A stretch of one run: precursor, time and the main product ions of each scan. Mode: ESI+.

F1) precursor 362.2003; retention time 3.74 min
# 50-100%
111.0444 / 207.1165 / 250.1128 / 298.0826 / 308.0037 / 310.1245 / 359.1775 / 359.6850

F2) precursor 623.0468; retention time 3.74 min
# 50-100%
540.0074
# 10-50%
393.9724 / 413.9774 / 415.9721 / 455.9890 / 475.9931 / 477.9867 / 541.0066 / 558.0153
# 0-10%
331.9556

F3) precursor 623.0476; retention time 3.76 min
# 50-100%
540.0060
# 10-50%
393.9720 / 415.9749 / 455.9862 / 475.9908 / 477.9911 / 541.0093 / 558.0158
# 0-10%
331.9545 / 457.9854

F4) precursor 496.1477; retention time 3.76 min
# 50-100%
162.0552 / 180.0656 / 299.0673 / 317.0768
# 10-50%
181.0693 / 281.0560 / 300.0682
# 0-10%
163.0589 / 282.0584 / 475.2633

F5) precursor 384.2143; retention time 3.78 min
# 50-100%
381.6990 / 382.1956
# 10-50%
89.0619 / 133.0865 / 191.0743 / 217.1000 / 232.9291 / 268.0471 / 365.0779 / 381.2040

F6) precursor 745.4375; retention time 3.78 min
# 50-100%
129.0554 / 297.1232 / 427.1675
# 10-50%
200.1406 / 401.0970 / 584.3051 / 590.6377

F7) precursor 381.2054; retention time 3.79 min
# 50-100%
84.0810 / 120.0835 / 177.1139 / 191.0687 / 321.1270 / 331.2181 / 359.1804 / 359.6806 / 365.0773 / 366.0784

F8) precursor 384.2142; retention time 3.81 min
# 50-100%
313.2070 / 347.0620 / 365.0773 / 365.1134
# 10-50%
180.1035 / 293.0852 / 299.1786 / 322.9698 / 348.0801 / 364.1853

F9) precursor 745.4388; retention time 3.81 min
# 50-100%
389.5412 / 502.0934

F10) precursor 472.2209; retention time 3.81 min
# 50-100%
299.1021 / 317.1135
# 10-50%
300.1022
# 0-10%
120.0797 / 138.0904 / 261.0830 / 271.1052 / 281.0961 / 317.1588 / 318.1194

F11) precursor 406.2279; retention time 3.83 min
# 50-100%
403.7092
# 10-50%
89.0597 / 99.9860 / 251.0900 / 359.1950 / 367.9806 / 392.0875 / 403.2047 / 404.1622 / 404.2113

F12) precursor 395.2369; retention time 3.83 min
# 50-100%
89.0592 / 133.0872 / 144.0758
# 10-50%
134.0886 / 165.1009 / 166.0879 / 171.1482 / 177.1135 / 271.1252 / 331.1722

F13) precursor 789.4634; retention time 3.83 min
# 50-100%
378.0280 / 619.9176 / 623.9714 / 644.0111 / 676.0750

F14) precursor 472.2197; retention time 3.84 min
# 50-100%
299.1046 / 317.1139
# 10-50%
281.0944 / 300.1003 / 318.1219 / 335.1250
# 0-10%
84.0806 / 124.0789 / 217.0863 / 406.7179

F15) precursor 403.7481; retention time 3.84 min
# 50-100%
89.0585 / 196.0872 / 381.1926
# 10-50%
144.0788 / 188.9190 / 205.0865 / 218.1006 / 263.0786 / 319.9940 / 324.1978

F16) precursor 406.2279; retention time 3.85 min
# 50-100%
89.0599 / 272.1349 / 392.0855 / 403.7137
# 10-50%
133.0882 / 180.1011 / 214.9148 / 374.0759 / 404.7112

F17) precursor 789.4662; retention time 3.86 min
# 50-100%
90.9741 / 129.0579 / 423.1863 / 546.0829 / 564.2281 / 629.3458 / 700.9805 / 740.0709

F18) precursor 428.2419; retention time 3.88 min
# 50-100%
425.2203 / 425.7238
# 10-50%
89.0602 / 116.0723 / 139.0600 / 177.1169 / 180.0989 / 303.1292 / 412.1390 / 426.2301

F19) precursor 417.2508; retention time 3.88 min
# 50-100%
89.0605 / 133.0866
# 10-50%
90.0631 / 134.0917 / 144.0786 / 166.0898 / 177.1125 / 178.1163 / 188.1026 / 221.1401

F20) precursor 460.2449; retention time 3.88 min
# 50-100%
221.0807
# 10-50%
137.0598 / 222.0842
# 0-10%
145.0280 / 177.0542

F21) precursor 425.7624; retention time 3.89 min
# 50-100%
180.1018 / 303.1712
# 10-50%
89.0595 / 123.0443 / 133.0853 / 303.1387 / 304.1733 / 344.0396 / 403.2146
# 0-10%
139.0623

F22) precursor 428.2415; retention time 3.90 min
# 50-100%
139.0620 / 180.0993 / 272.1314 / 425.7227
# 10-50%
133.0865 / 181.1051 / 235.1068 / 304.1394 / 425.2200 / 426.2224

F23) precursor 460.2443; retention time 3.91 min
# 50-100%
221.0820
# 10-50%
137.0607 / 177.0563 / 222.0841
# 0-10%
129.1027 / 180.1138 / 250.1534 / 276.0141 / 299.0424 / 346.1740

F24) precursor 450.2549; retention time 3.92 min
# 50-100%
447.2360 / 447.7365
# 10-50%
133.0858 / 144.0776 / 425.2220 / 448.2350
# 0-10%
177.1108 / 221.1378

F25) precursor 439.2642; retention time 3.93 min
# 50-100%
89.0592 / 133.0868 / 144.0759 / 177.1127
# 10-50%
84.0797 / 134.0904 / 166.0912 / 188.1038 / 221.1397 / 391.1926

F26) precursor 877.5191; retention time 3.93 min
# 50-100%
857.5636 / 873.1961

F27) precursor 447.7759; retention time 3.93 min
# 50-100%
89.0592 / 133.0867
# 10-50%
120.0790 / 144.0784 / 177.1137 / 180.0554 / 202.0853 / 223.0635 / 425.2236 / 425.7209

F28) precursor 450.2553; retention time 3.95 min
# 50-100%
177.1103 / 447.2347 / 447.7376
# 10-50%
89.0600 / 133.0842 / 180.0576 / 297.1302 / 378.0914 / 388.8997 / 396.1100

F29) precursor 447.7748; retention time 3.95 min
# 50-100%
89.0589 / 102.0691 / 133.0865
# 10-50%
120.0831 / 155.0993 / 177.1137 / 180.1021 / 284.0850 / 303.1677 / 357.9053

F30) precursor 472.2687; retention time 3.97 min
# 50-100%
469.2482 / 469.7482
# 10-50%
89.0599 / 133.0861 / 177.1116 / 470.2523
# 0-10%
144.0775 / 166.0909 / 229.1562

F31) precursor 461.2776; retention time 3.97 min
# 50-100%
89.0605 / 133.0861 / 177.1119
# 10-50%
80.0541 / 134.0884 / 144.0772 / 166.0904 / 188.1035 / 221.1366
# 0-10%
131.0700

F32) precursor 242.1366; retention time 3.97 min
# 50-100%
116.0618 / 168.0583
# 10-50%
115.0542 / 130.0653 / 131.0736 / 132.0810 / 133.0880 / 151.0318 / 153.0305 / 170.0570

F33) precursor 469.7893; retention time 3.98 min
# 50-100%
86.0963 / 89.0605 / 133.0846 / 144.0772 / 166.0891 / 168.1151 / 188.1028 / 210.1198 / 213.0339 / 221.1340

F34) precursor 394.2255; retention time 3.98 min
# 50-100%
180.1023
# 10-50%
120.0822 / 124.0740 / 181.1030
# 0-10%
86.0974 / 121.0883 / 163.0238 / 212.9387 / 342.9931 / 373.9644

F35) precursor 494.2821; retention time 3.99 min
# 50-100%
166.0899 / 491.2652 / 491.7608
# 10-50%
89.0596 / 133.0855 / 144.0756 / 188.0990 / 303.1661 / 492.2627

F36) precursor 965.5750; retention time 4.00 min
# 50-100%
129.0543 / 962.2463

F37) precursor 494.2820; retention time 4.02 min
# 50-100%
404.2275 / 491.2600
# 10-50%
133.0875 / 144.0761 / 392.2265 / 405.2275 / 491.7601 / 492.2624
# 0-10%
221.1383 / 406.2172

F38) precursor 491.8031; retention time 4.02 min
# 50-100%
392.2276 / 404.2253 / 405.2298
# 10-50%
133.0862 / 177.1136 / 210.1199 / 393.2319 / 441.1739
# 0-10%
371.2404 / 490.2029

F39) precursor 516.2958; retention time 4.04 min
# 50-100%
513.2724 / 513.7749
# 10-50%
89.0609 / 133.0865 / 177.1133 / 514.2749

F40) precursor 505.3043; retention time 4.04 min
# 50-100%
89.0603 / 133.0864 / 177.1127
# 10-50%
131.0697 / 144.0775 / 166.0910 / 188.1031 / 221.1400
# 0-10%
122.0660 / 375.2025

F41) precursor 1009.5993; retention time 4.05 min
# 50-100%
782.3916
# 10-50%
644.0091 / 930.7876

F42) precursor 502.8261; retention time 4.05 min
# 50-100%
89.0596 / 133.0870 / 166.0916 / 177.1132
# 10-50%
144.0755 / 188.1018 / 210.1147 / 221.1376
# 0-10%
180.0999 / 391.1984

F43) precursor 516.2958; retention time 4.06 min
# 50-100%
133.0860
# 10-50%
89.0597 / 102.0672 / 124.0807 / 144.0764 / 155.1011 / 177.1102 / 513.2703 / 513.7723 / 514.2806

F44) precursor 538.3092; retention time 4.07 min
# 50-100%
535.2884 / 535.7896 / 536.2906
# 10-50%
89.0611 / 133.0869 / 144.0766 / 166.0891 / 177.1116 / 536.7899

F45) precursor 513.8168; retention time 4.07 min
# 50-100%
89.0598 / 133.0863 / 177.1128
# 10-50%
80.0544 / 102.0677 / 124.0830 / 146.0932 / 155.0996 / 221.1389 / 512.2409

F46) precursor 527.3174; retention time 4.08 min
# 50-100%
89.0603 / 133.0864 / 144.0768 / 166.0915
# 10-50%
177.1124 / 188.1018 / 210.1169 / 221.1388 / 265.1656
# 0-10%
309.1912

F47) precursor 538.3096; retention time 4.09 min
# 50-100%
535.2899 / 535.7875
# 10-50%
133.0870 / 144.0786 / 166.0906 / 177.1117 / 188.1053 / 536.2951

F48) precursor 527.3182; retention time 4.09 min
# 50-100%
89.0608 / 133.0859 / 144.0777 / 166.0913 / 177.1130
# 10-50%
178.1161 / 188.1029 / 210.1167 / 221.1378 / 232.1278

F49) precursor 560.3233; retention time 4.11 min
# 50-100%
557.3042 / 557.8016 / 558.3038
# 10-50%
89.0603 / 133.0855 / 144.0770 / 166.0909 / 177.1123 / 188.1038 / 210.1179

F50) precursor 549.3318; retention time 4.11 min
# 50-100%
89.0595 / 133.0862 / 144.0767 / 166.0898 / 177.1116
# 10-50%
134.0886 / 188.1029 / 210.1179 / 221.1383 / 232.1292

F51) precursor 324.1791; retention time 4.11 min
# 50-100%
251.1185 / 252.1248
# 10-50%
253.1292 / 279.1123
# 0-10%
237.1043 / 280.1152

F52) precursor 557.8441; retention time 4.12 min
# 50-100%
89.0590 / 133.0851 / 144.0769 / 166.0917 / 177.1120 / 210.1182
# 10-50%
122.0615 / 188.1043 / 221.1387 / 232.1306

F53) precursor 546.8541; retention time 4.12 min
# 50-100%
89.0599 / 133.0865 / 144.0771 / 177.1134
# 10-50%
122.0623 / 134.0887 / 166.0917 / 188.1038 / 210.1158 / 221.1369

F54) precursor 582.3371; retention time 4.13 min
# 50-100%
133.0863 / 579.3140 / 579.8181
# 10-50%
89.0593 / 144.0765 / 166.0912 / 188.1018 / 210.1170 / 232.1297 / 580.3138

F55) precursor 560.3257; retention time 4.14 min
# 50-100%
89.0601 / 133.0866
# 10-50%
102.0669 / 124.0819 / 155.0990 / 177.1120
# 0-10%
134.0904 / 178.1147 / 199.1266 / 221.1393

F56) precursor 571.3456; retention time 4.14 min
# 50-100%
89.0604 / 133.0864 / 144.0765 / 166.0896 / 177.1132
# 10-50%
188.1041 / 210.1154 / 221.1380
# 0-10%
178.1151 / 265.1666

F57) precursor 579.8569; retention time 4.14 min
# 50-100%
89.0594 / 133.0864 / 166.0907 / 177.1125 / 188.1041
# 10-50%
144.0766 / 210.1164 / 221.1379 / 232.1338 / 254.1421

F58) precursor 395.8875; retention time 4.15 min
# 50-100%
393.8728
# 10-50%
131.0078 / 204.0664 / 233.0712 / 240.1195 / 303.1060 / 331.0590 / 337.1596 / 375.1259 / 394.2059

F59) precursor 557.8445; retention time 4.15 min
# 50-100%
133.0868
# 10-50%
80.0546 / 87.0436 / 89.0602 / 102.0687 / 124.0815 / 146.0935 / 155.0988 / 177.1116
# 0-10%
131.0703

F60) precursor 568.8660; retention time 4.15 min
# 50-100%
133.0863 / 144.0767 / 166.0897 / 177.1122
# 10-50%
89.0609 / 188.1044 / 210.1157 / 221.1376 / 232.1313 / 309.1906

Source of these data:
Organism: Homo sapiens
Instrument: maXis
Preparation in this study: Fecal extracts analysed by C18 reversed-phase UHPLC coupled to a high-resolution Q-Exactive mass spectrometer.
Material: feces
Clinical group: ulcerative colitis
Title: IBD Severity Part 2 Human Samples
Tags: Human, IBD, Fecal, Serum
Repository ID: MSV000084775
